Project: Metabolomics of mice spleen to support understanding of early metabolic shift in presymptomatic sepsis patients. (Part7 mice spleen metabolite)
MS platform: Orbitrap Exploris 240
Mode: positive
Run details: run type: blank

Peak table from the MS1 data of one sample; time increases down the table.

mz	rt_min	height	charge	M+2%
429.824	0.35	1.2e5	-	-
258.901	0.35	8.9e4	-	-
446.852	0.35	3.6e4	-	-
271.909	0.35	3.3e4	-	-
85.101	0.35	2.8e4	-	-
415.845	0.36	5.3e4	-	-
435.813	0.36	2.9e4	-	-
416.844	0.36	2.7e4	-	-
167.972	0.36	2.5e4	-	-
99.964	0.37	3.7e4	-	-
448.846	0.37	3.1e4	-	-
190.988	0.38	2.8e4	-	-
155.082	0.38	2.4e4	-	-
163.112	0.45	3.0e4	-	-
267.896	0.45	2.7e4	-	-
433.818	0.46	8.1e4	-	-
148.977	0.48	1.9e5	-	-
430.823	0.48	7.2e4	-	-
420.810	0.50	2.7e4	-	-
462.825	0.54	2.7e5	-	-
400.800	0.54	1.9e5	1	-
257.917	0.54	3.9e4	-	-
505.831	0.55	4.5e4	-	-
418.811	0.57	1.1e5	-	-
463.827	0.57	5.1e4	-	-
398.805	0.57	4.5e4	-	-
152.071	0.57	3.2e4	-	-
402.799	0.57	2.9e4	-	-
479.853	0.57	2.7e4	-	-
102.972	0.57	2.7e4	-	-
439.785	0.59	2.6e4	-	-
416.816	0.62	2.5e4	-	-
422.804	0.67	4.0e4	-	-
399.804	0.67	3.9e4	-	-
445.798	0.68	3.3e4	-	-
118.966	0.71	1.6e5	-	-
480.836	0.71	1.0e5	-	-
102.972	0.71	2.7e4	-	-
172.992	0.72	1.7e5	-	-
465.806	0.72	2.8e4	-	-
